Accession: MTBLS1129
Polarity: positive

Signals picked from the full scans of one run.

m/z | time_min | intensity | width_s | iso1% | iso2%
239.969 | 3.42 | 1.1e4 | 2 | - | -
586.779 | 3.42 | 7.4e3 | 2 | 36 | -
586.527 | 3.42 | 6.2e3 | 2 | 85 | -
991.440 | 3.42 | 3.5e3 | 5 | - | -
220.026 | 3.42 | 2.6e3 | 3 | - | -
203.063 | 3.43 | 1.1e4 | 3 | - | -
781.699 | 3.43 | 4.7e3 | 2 | 141 | -
595.614 | 3.44 | 1.1e4 | 3 | 101 | -
732.860 | 3.44 | 5.4e3 | 2 | - | -
814.176 | 3.44 | 4.6e3 | 3 | - | -
814.286 | 3.44 | 4.6e3 | 3 | - | -
892.919 | 3.44 | 4.0e3 | 3 | 97 | -
915.940 | 3.44 | 3.7e3 | 3 | - | -
814.396 | 3.44 | 2.7e3 | 3 | - | -
446.965 | 3.44 | 6.2e3 | 3 | 50 | -
582.966 | 3.44 | 6.0e3 | 3 | 105 | -
814.062 | 3.44 | 4.8e3 | 3 | - | -
557.957 | 3.44 | 4.4e3 | 3 | 86 | -
915.822 | 3.44 | 4.3e3 | 3 | - | -
915.691 | 3.44 | 3.7e3 | 3 | - | -
720.600 | 3.44 | 3.6e3 | 2 | 99 | -
608.263 | 3.44 | 3.1e3 | 3 | 109 | -
884.928 | 3.44 | 2.8e3 | 3 | 114 | -
707.952 | 3.45 | 1.2e4 | 2 | 110 | -
447.213 | 3.45 | 5.5e3 | 3 | - | -
590.291 | 3.45 | 4.0e3 | 3 | 89 | -
695.301 | 3.45 | 3.9e3 | 2 | 105 | -
220.023 | 3.45 | 2.8e3 | 21 | - | -
540.704 | 3.45 | 2.6e3 | 3 | - | -
915.567 | 3.45 | 2.5e3 | 3 | - | -
695.970 | 3.45 | 2.5e3 | 2 | - | -
413.694 | 3.46 | 5.5e3 | 2 | 17 | -
788.432 | 3.46 | 4.2e3 | 3 | 43 | -
991.253 | 3.46 | 2.5e3 | 3 | - | -
257.975 | 3.47 | 7.9e3 | 6 | - | -
271.920 | 3.47 | 2.5e3 | 2 | - | -
329.187 | 3.48 | 1.5e4 | 3 | 21 | -
311.176 | 3.48 | 5.7e3 | 3 | 27 | -
304.248 | 3.48 | 1.2e4 | 2 | 18 | -
118.122 | 3.48 | 6.9e3 | 3 | - | -
147.035 | 3.48 | 3.1e3 | 73 | - | -
578.538 | 3.48 | 2.7e3 | 3 | 41 | -
743.324 | 3.48 | 2.5e3 | 2 | - | -
719.702 | 3.49 | 6.3e3 | 3 | 127 | -
229.139 | 3.49 | 4.1e3 | 3 | - | -
763.386 | 3.49 | 2.9e3 | 1 | 118 | -
748.731 | 3.49 | 4.3e3 | 2 | 136 | -
274.965 | 3.49 | 3.8e3 | 19 | - | -
789.419 | 3.49 | 3.2e3 | 3 | 43 | -
578.290 | 3.49 | 2.5e3 | 3 | 96 | -
199.188 | 3.50 | 4.2e3 | 158 | - | -
331.210 | 3.50 | 8.5e3 | 4 | 18 | -
169.046 | 3.50 | 6.5e3 | 151 | - | -
737.399 | 3.50 | 3.2e3 | 4 | 101 | -
98.984 | 3.51 | 6.6e3 | 3 | - | -
737.391 | 3.51 | 3.5e3 | 3 | 92 | -
183.077 | 3.51 | 3.4e3 | 3 | - | -
188.920 | 3.52 | 1.1e4 | 1 | - | -
318.879 | 3.52 | 1.1e4 | 1 | - | -
229.142 | 3.52 | 3.0e3 | 4 | - | -
275.983 | 3.52 | 3.0e3 | 10 | - | -
334.849 | 3.52 | 2.6e3 | 2 | - | -
361.868 | 3.52 | 2.4e3 | 8 | - | -
218.974 | 3.52 | 3.3e3 | 56 | - | -
271.916 | 3.52 | 3.1e3 | 3 | - | -
203.034 | 3.52 | 2.5e3 | 22 | - | -
705.829 | 3.52 | 2.5e3 | 2 | - | -
705.583 | 3.53 | 3.2e3 | 4 | - | -
298.039 | 3.53 | 2.8e3 | 6 | - | -
118.064 | 3.54 | 7.5e3 | 3 | - | -
249.915 | 3.54 | 2.4e3 | 2 | - | -
171.149 | 3.54 | 7.3e3 | 3 | - | -
707.628 | 3.55 | 3.5e3 | 2 | - | -
707.380 | 3.55 | 2.7e3 | 2 | 115 | -
712.049 | 3.55 | 8.1e3 | 2 | 122 | -
919.896 | 3.56 | 3.3e3 | 3 | - | -
842.814 | 3.56 | 2.9e3 | 2 | - | -
245.914 | 3.56 | 2.9e3 | 13 | - | -
369.843 | 3.56 | 4.8e3 | 4 | 59 | -
648.766 | 3.56 | 4.3e3 | 3 | 61 | -
689.880 | 3.56 | 3.1e3 | 3 | 44 | -
843.019 | 3.56 | 2.8e3 | 3 | - | -
568.259 | 3.56 | 2.7e3 | 5 | - | -
535.291 | 3.57 | 6.9e3 | 2 | 58 | -
920.488 | 3.57 | 6.1e3 | 3 | 98 | -
282.907 | 3.57 | 4.3e3 | 12 | - | -
614.000 | 3.57 | 4.1e3 | 3 | 103 | -
546.276 | 3.57 | 4.0e3 | 4 | 65 | -
879.124 | 3.57 | 3.5e3 | 3 | 163 | -
635.980 | 3.57 | 3.5e3 | 3 | 101 | -
669.335 | 3.57 | 2.4e3 | 3 | - | -
554.262 | 3.57 | 8.3e3 | 4 | 68 | -
626.646 | 3.57 | 3.4e3 | 3 | 112 | -
271.920 | 3.57 | 2.9e3 | 2 | - | -
118.122 | 3.58 | 6.8e3 | 2 | - | -
535.285 | 3.58 | 5.9e3 | 3 | 68 | -
667.016 | 3.58 | 3.7e3 | 2 | - | -
236.999 | 3.58 | 3.5e3 | 114 | - | -
800.010 | 3.58 | 3.2e3 | 3 | - | -
800.414 | 3.58 | 2.8e3 | 3 | - | -
249.918 | 3.58 | 2.5e3 | 3 | - | -
272.936 | 3.58 | 1.0e4 | 3 | - | -
800.211 | 3.58 | 3.9e3 | 3 | - | -
666.847 | 3.58 | 3.5e3 | 3 | 89 | -
800.017 | 3.58 | 2.9e3 | 3 | - | -
209.201 | 3.58 | 2.8e3 | 3 | - | -
919.274 | 3.60 | 3.1e3 | 3 | - | -
695.880 | 3.60 | 1.3e4 | 2 | 66 | -
714.856 | 3.60 | 6.4e3 | 3 | 70 | -
476.906 | 3.60 | 4.8e3 | 3 | 95 | -
613.344 | 3.60 | 4.5e3 | 3 | 62 | -
919.078 | 3.60 | 3.4e3 | 3 | - | -
913.875 | 3.60 | 2.7e3 | 2 | - | -
918.874 | 3.60 | 2.6e3 | 3 | - | -
919.471 | 3.60 | 2.6e3 | 4 | - | -
236.168 | 3.61 | 6.5e3 | 4 | - | -
706.870 | 3.61 | 5.4e3 | 3 | 90 | -
900.386 | 3.61 | 5.2e3 | 2 | 60 | -
890.650 | 3.61 | 4.9e3 | 3 | 89 | -
894.397 | 3.61 | 1.1e4 | 3 | 85 | -
904.385 | 3.61 | 8.7e3 | 3 | 20 | -
904.133 | 3.61 | 8.0e3 | 3 | 95 | -
885.160 | 3.61 | 6.0e3 | 2 | 77 | -
890.906 | 3.61 | 5.8e3 | 2 | - | -
890.658 | 3.61 | 5.4e3 | 3 | 81 | -
723.514 | 3.61 | 5.3e3 | 3 | - | -
900.144 | 3.61 | 5.0e3 | 3 | 92 | -
903.886 | 3.61 | 4.3e3 | 3 | - | -
904.893 | 3.61 | 4.0e3 | 2 | 40 | -
884.908 | 3.61 | 3.9e3 | 2 | 155 | -
909.632 | 3.61 | 2.9e3 | 3 | 57 | -
913.620 | 3.61 | 2.8e3 | 3 | 80 | -
472.276 | 3.61 | 2.5e3 | 2 | - | -
891.407 | 3.61 | 2.5e3 | 3 | - | -
723.313 | 3.61 | 2.5e3 | 3 | - | -
723.711 | 3.62 | 5.1e3 | 3 | - | -
295.049 | 3.62 | 4.8e3 | 3 | - | -
808.707 | 3.62 | 3.7e3 | 3 | - | -
866.407 | 3.62 | 3.0e3 | 1 | 82 | -
619.348 | 3.62 | 2.8e3 | 2 | - | -
298.039 | 3.62 | 2.8e3 | 1 | - | -
758.574 | 3.62 | 2.7e3 | 3 | - | -
607.551 | 3.62 | 2.6e3 | 2 | - | -
720.523 | 3.62 | 2.5e3 | 2 | - | -
723.914 | 3.62 | 3.2e3 | 3 | - | -
525.448 | 3.63 | 2.5e3 | 3 | - | -
656.061 | 3.63 | 7.9e3 | 3 | 43 | -
656.311 | 3.63 | 6.6e3 | 2 | - | -
525.052 | 3.63 | 4.7e3 | 3 | - | -
312.151 | 3.63 | 4.1e3 | 3 | - | -
874.075 | 3.63 | 3.8e3 | 3 | 141 | -
524.854 | 3.63 | 3.7e3 | 3 | - | -
655.810 | 3.64 | 5.1e3 | 3 | 32 | -
525.250 | 3.64 | 4.0e3 | 3 | - | -
867.085 | 3.64 | 3.0e3 | 2 | 154 | -
868.755 | 3.64 | 2.4e3 | 3 | 125 | -
736.400 | 3.64 | 3.1e3 | 2 | 61 | -
736.647 | 3.65 | 3.0e3 | 2 | - | -
703.576 | 3.65 | 2.8e3 | 12 | - | -
234.206 | 3.65 | 3.9e3 | 2 | - | -
331.203 | 3.66 | 1.4e4 | 2 | 20 | -
272.933 | 3.66 | 1.1e4 | 32 | - | -
145.003 | 3.66 | 2.4e3 | 3 | - | -
282.903 | 3.66 | 4.0e3 | 4 | - | -
274.965 | 3.67 | 3.6e3 | 22 | - | -
532.266 | 3.68 | 1.4e4 | 3 | 74 | -
541.999 | 3.68 | 4.4e3 | 3 | 36 | -
219.896 | 3.68 | 3.1e3 | 2 | - | -
704.027 | 3.68 | 1.2e4 | 3 | 141 | -
711.355 | 3.68 | 5.3e3 | 3 | 125 | -
533.018 | 3.68 | 5.2e3 | 3 | - | -
716.674 | 3.68 | 4.8e3 | 3 | 111 | -
542.005 | 3.68 | 4.5e3 | 2 | 35 | -
884.879 | 3.68 | 4.4e3 | 3 | - | -
884.482 | 3.68 | 3.9e3 | 3 | - | -
737.236 | 3.68 | 3.4e3 | 3 | 125 | -
528.522 | 3.68 | 3.4e3 | 3 | 57 | -
724.004 | 3.68 | 2.9e3 | 4 | 127 | -
747.010 | 3.68 | 2.8e3 | 3 | - | -
752.332 | 3.68 | 2.8e3 | 3 | 131 | -
885.083 | 3.68 | 2.7e3 | 3 | - | -
528.272 | 3.68 | 2.6e3 | 3 | - | -
884.682 | 3.69 | 4.9e3 | 3 | - | -
726.012 | 3.69 | 4.1e3 | 2 | 89 | -
541.754 | 3.69 | 3.2e3 | 3 | 86 | -
721.999 | 3.69 | 3.0e3 | 3 | 110 | -
528.772 | 3.69 | 2.9e3 | 3 | - | -
538.012 | 3.71 | 2.7e3 | 4 | - | -
257.979 | 3.72 | 7.0e3 | 5 | - | -
670.334 | 3.74 | 5.6e3 | 4 | 79 | -
218.151 | 3.74 | 5.4e3 | 163 | - | -
282.907 | 3.74 | 4.6e3 | 7 | - | -
678.318 | 3.74 | 9.4e3 | 4 | 74 | -
337.227 | 3.75 | 9.5e3 | 3 | - | -
452.548 | 3.75 | 6.7e3 | 4 | 77 | -
692.315 | 3.75 | 3.9e3 | 4 | 74 | -
627.794 | 3.75 | 3.5e3 | 5 | 76 | -
608.821 | 3.75 | 4.9e3 | 4 | 71 | -
282.195 | 3.75 | 2.4e3 | 3 | - | -
257.975 | 3.76 | 7.1e3 | 6 | - | -
689.308 | 3.76 | 3.5e3 | 3 | 51 | -
264.121 | 3.76 | 6.1e3 | 3 | - | -
326.083 | 3.76 | 4.5e3 | 3 | - | -
249.918 | 3.76 | 2.6e3 | 2 | - | -
245.914 | 3.77 | 2.8e3 | 10 | - | -
215.921 | 3.77 | 2.7e3 | 13 | - | -
271.916 | 3.77 | 2.7e3 | 5 | - | -
239.966 | 3.77 | 1.2e4 | 60 | - | -
914.098 | 3.77 | 3.3e3 | 3 | - | -
56.966 | 3.77 | 2.9e3 | 270 | - | -
272.933 | 3.78 | 1.1e4 | 19 | - | -
914.295 | 3.78 | 3.0e3 | 3 | - | -
761.749 | 3.78 | 2.6e3 | 2 | 114 | -
913.893 | 3.79 | 2.7e3 | 3 | - | -
385.144 | 3.79 | 8.6e3 | 3 | - | -
766.693 | 3.79 | 2.8e3 | 3 | 132 | -
249.915 | 3.80 | 2.7e3 | 3 | - | -
279.092 | 3.82 | 8.2e3 | 88 | - | -
204.174 | 3.82 | 3.6e3 | 3 | - | -
257.979 | 3.83 | 6.7e3 | 3 | - | -
256.954 | 3.83 | 3.7e3 | 46 | - | -
218.977 | 3.83 | 2.8e3 | 3 | - | -
315.176 | 3.84 | 4.2e3 | 3 | - | -
216.950 | 3.84 | 3.1e3 | 111 | - | -
144.981 | 3.84 | 2.4e3 | 3 | - | -
780.543 | 3.84 | 2.4e3 | 4 | - | -
389.251 | 3.85 | 2.7e3 | 4 | - | -
502.167 | 3.86 | 7.6e3 | 3 | - | -
249.918 | 3.86 | 2.9e3 | 15 | - | -
353.231 | 3.86 | 6.9e3 | 3 | 23 | -
810.598 | 3.86 | 2.7e3 | 11 | - | -
787.601 | 3.86 | 2.5e3 | 8 | - | -
393.223 | 3.87 | 4.0e3 | 3 | - | -
317.211 | 3.87 | 2.9e3 | 3 | - | -
289.922 | 3.87 | 2.5e3 | 2 | - | -
241.995 | 3.87 | 2.5e3 | 6 | - | -
970.991 | 3.88 | 4.1e3 | 3 | 76 | -
784.580 | 3.88 | 4.1e3 | 14 | - | -
971.243 | 3.88 | 3.6e3 | 3 | 61 | -
257.975 | 3.89 | 6.8e3 | 10 | - | -
758.568 | 3.89 | 5.4e3 | 23 | - | -
787.613 | 3.90 | 2.8e3 | 3 | - | -
822.435 | 3.90 | 2.7e3 | 3 | - | -
780.554 | 3.91 | 2.8e3 | 4 | - | -
811.760 | 3.91 | 3.0e3 | 3 | - | -
786.422 | 3.91 | 2.6e3 | 2 | - | -
786.597 | 3.92 | 7.2e3 | 24 | - | -
973.907 | 3.92 | 3.7e3 | 3 | - | -
811.594 | 3.92 | 3.5e3 | 6 | - | -
974.110 | 3.92 | 2.8e3 | 2 | - | -
412.778 | 3.92 | 2.7e3 | 27 | 60 | -
399.769 | 3.93 | 4.4e3 | 27 | - | -
282.907 | 3.93 | 4.3e3 | 3 | - | -
282.903 | 3.94 | 3.8e3 | 3 | - | -
256.951 | 3.94 | 3.3e3 | 5 | - | -
271.913 | 3.94 | 2.5e3 | 3 | - | -
808.581 | 3.95 | 4.8e3 | 16 | - | -
218.974 | 3.95 | 2.4e3 | 14 | - | -
288.218 | 3.96 | 3.5e3 | 2 | - | -
238.178 | 3.96 | 2.5e3 | 2 | - | -
782.565 | 3.97 | 9.5e3 | 14 | 49 | -
809.591 | 3.97 | 2.4e3 | 5 | - | -
761.587 | 3.98 | 6.0e3 | 22 | - | -
804.550 | 3.98 | 2.7e3 | 4 | - | -
257.979 | 3.99 | 6.1e3 | 3 | - | -
810.598 | 4.01 | 4.6e3 | 19 | - | -
231.907 | 4.01 | 7.7e3 | 144 | - | -
272.936 | 4.02 | 9.4e3 | 3 | - | -
282.907 | 4.03 | 4.3e3 | 5 | - | -
274.965 | 4.03 | 2.7e3 | 12 | - | -
165.046 | 4.04 | 4.6e3 | 38 | - | -
257.979 | 4.05 | 6.2e3 | 33 | - | -
787.602 | 4.05 | 5.2e3 | 14 | - | -
788.617 | 4.06 | 2.9e3 | 14 | - | -
944.853 | 4.06 | 2.4e3 | 3 | - | -
167.551 | 4.07 | 2.6e3 | 3 | - | -
944.793 | 4.07 | 3.2e3 | 3 | - | -
249.918 | 4.07 | 2.6e3 | 3 | - | -
783.576 | 4.07 | 2.6e3 | 4 | - | -
846.784 | 4.08 | 2.7e3 | 3 | 104 | -
776.559 | 4.10 | 3.0e3 | 3 | - | -
167.548 | 4.10 | 3.0e3 | 8 | - | -
989.677 | 4.12 | 2.4e3 | 2 | - | -
296.118 | 4.13 | 5.3e3 | 3 | - | -
299.110 | 4.13 | 8.3e3 | 3 | - | -
249.918 | 4.13 | 2.5e3 | 5 | - | -
988.466 | 4.14 | 4.0e3 | 3 | - | -
988.884 | 4.14 | 4.1e3 | 4 | - | -
988.822 | 4.15 | 5.2e3 | 4 | - | -
933.887 | 4.16 | 4.1e3 | 4 | - | -
808.576 | 4.17 | 3.3e3 | 4 | - | -
375.234 | 4.17 | 2.6e3 | 3 | - | -
213.145 | 4.20 | 4.0e3 | 3 | - | -
758.564 | 4.20 | 2.5e3 | 8 | - | -
219.896 | 4.20 | 3.6e3 | 4 | - | -
471.183 | 4.21 | 1.3e4 | 3 | 19 | -
261.110 | 4.22 | 6.7e3 | 3 | - | -
266.174 | 4.22 | 4.3e3 | 3 | - | -
272.936 | 4.23 | 9.0e3 | 3 | - | -
226.182 | 4.23 | 4.5e3 | 3 | - | -
357.138 | 4.23 | 4.1e3 | 4 | - | -
282.907 | 4.24 | 4.1e3 | 10 | - | -
272.933 | 4.24 | 9.8e3 | 16 | - | -
307.180 | 4.25 | 7.0e3 | 3 | 23 | -
147.039 | 4.25 | 3.0e3 | 7 | - | -
249.918 | 4.25 | 2.7e3 | 2 | - | -
314.137 | 4.26 | 6.4e3 | 3 | 27 | -
929.132 | 4.27 | 4.4e3 | 2 | - | -
356.077 | 4.27 | 2.5e3 | 2 | - | -
290.073 | 4.27 | 7.1e3 | 3 | - | -
479.142 | 4.28 | 1.2e4 | 3 | 18 | 109
851.869 | 4.28 | 3.2e3 | 4 | - | -
231.910 | 4.28 | 6.0e3 | 3 | - | -
202.216 | 4.29 | 5.5e3 | 3 | - | -
282.907 | 4.30 | 4.1e3 | 3 | - | -
245.138 | 4.32 | 5.1e3 | 4 | - | -
786.270 | 4.32 | 3.1e3 | 3 | - | -
282.903 | 4.32 | 3.8e3 | 2 | - | -
262.239 | 4.35 | 6.5e3 | 2 | - | -
298.039 | 4.35 | 2.7e3 | 1 | - | -
167.547 | 4.38 | 2.8e3 | 6 | - | -
245.917 | 4.38 | 2.7e3 | 3 | - | -
249.918 | 4.38 | 2.5e3 | 7 | - | -
245.138 | 4.39 | 8.7e3 | 4 | - | -
163.075 | 4.39 | 4.1e3 | 4 | - | -
244.229 | 4.39 | 2.4e3 | 2 | - | -
246.151 | 4.40 | 5.3e3 | 4 | - | -
323.082 | 4.40 | 3.2e3 | 3 | - | -
226.215 | 4.40 | 2.9e3 | 3 | - | -
272.933 | 4.40 | 9.9e3 | 4 | - | -
851.709 | 4.41 | 2.6e3 | 3 | - | -
215.921 | 4.41 | 2.5e3 | 5 | - | -
758.569 | 4.41 | 2.4e3 | 24 | - | -
181.086 | 4.42 | 3.6e3 | 3 | - | -
210.186 | 4.43 | 3.2e3 | 3 | - | -
282.907 | 4.45 | 4.2e3 | 9 | - | -
330.197 | 4.45 | 2.7e3 | 3 | - | -
219.896 | 4.47 | 4.0e3 | 9 | - | -
301.076 | 4.47 | 3.1e3 | 61 | - | -
760.587 | 4.47 | 4.0e3 | 3 | - | -
208.943 | 4.49 | 4.6e3 | 158 | - | -
627.541 | 4.49 | 2.9e3 | 3 | - | -
239.966 | 4.51 | 1.1e4 | 7 | - | -
280.098 | 4.51 | 9.2e3 | 2 | - | -
100.112 | 4.51 | 4.0e3 | 2 | - | -
627.532 | 4.52 | 3.0e3 | 34 | - | -
192.137 | 4.52 | 2.9e3 | 4 | - | -
353.146 | 4.53 | 2.4e3 | 4 | - | -
229.139 | 4.53 | 2.5e3 | 12 | - | -
219.896 | 4.54 | 3.9e3 | 3 | - | -
181.122 | 4.54 | 3.7e3 | 3 | - | -
245.917 | 4.54 | 2.6e3 | 3 | - | -
282.907 | 4.56 | 4.3e3 | 10 | - | -
557.220 | 4.56 | 3.5e3 | 3 | 43 | -
219.899 | 4.58 | 3.9e3 | 3 | - | -
863.783 | 4.58 | 3.5e3 | 2 | - | -
971.501 | 4.58 | 2.5e3 | 4 | 80 | -
218.974 | 4.58 | 2.4e3 | 5 | - | -
971.620 | 4.59 | 2.7e3 | 3 | - | -
287.173 | 4.60 | 1.1e4 | 3 | 15 | -
344.874 | 4.60 | 4.1e3 | 281 | - | -
265.190 | 4.60 | 3.6e3 | 2 | - | -
167.549 | 4.60 | 3.3e3 | 27 | - | -
249.915 | 4.60 | 2.5e3 | 3 | - | -
367.136 | 4.62 | 8.5e3 | 3 | 20 | -
316.247 | 4.62 | 3.9e3 | 3 | - | -
256.954 | 4.63 | 4.1e3 | 42 | - | -
257.979 | 4.64 | 6.2e3 | 3 | - | -
245.914 | 4.65 | 2.6e3 | 6 | - | -
272.933 | 4.66 | 1.0e4 | 15 | - | -
215.921 | 4.66 | 2.5e3 | 11 | - | -
240.965 | 4.66 | 2.5e3 | 5 | - | -
231.910 | 4.67 | 6.5e3 | 3 | - | -
301.075 | 4.67 | 4.4e3 | 56 | 22 | -
249.918 | 4.67 | 2.8e3 | 8 | - | -
362.192 | 4.67 | 4.8e3 | 3 | - | -
272.936 | 4.68 | 9.7e3 | 3 | - | -
231.907 | 4.69 | 6.4e3 | 32 | - | -
256.954 | 4.69 | 4.0e3 | 28 | - | -
271.188 | 4.70 | 9.8e3 | 2 | 13 | -
249.918 | 4.70 | 2.8e3 | 2 | - | -
215.092 | 4.70 | 4.6e3 | 107 | - | -
282.903 | 4.70 | 4.4e3 | 5 | - | -
274.965 | 4.71 | 2.9e3 | 67 | - | -
225.195 | 4.71 | 1.5e4 | 3 | - | -
344.212 | 4.71 | 4.5e3 | 3 | 31 | -
260.925 | 4.71 | 3.3e3 | 13 | - | -
232.927 | 4.72 | 1.0e4 | 314 | - | -
219.899 | 4.72 | 3.9e3 | 4 | - | -
223.063 | 4.72 | 2.5e3 | 3 | - | -
169.976 | 4.72 | 2.6e3 | 97 | - | -
308.125 | 4.73 | 6.3e3 | 3 | - | -
215.921 | 4.73 | 2.7e3 | 6 | - | -
239.969 | 4.74 | 1.1e4 | 6 | - | -
219.896 | 4.74 | 4.5e3 | 16 | - | -
156.041 | 4.77 | 5.6e3 | 309 | - | -
165.046 | 4.77 | 4.3e3 | 113 | - | -
359.289 | 4.78 | 6.8e3 | 3 | 22 | -
298.044 | 4.79 | 2.4e3 | 6 | - | -
369.105 | 4.80 | 2.6e3 | 3 | - | -
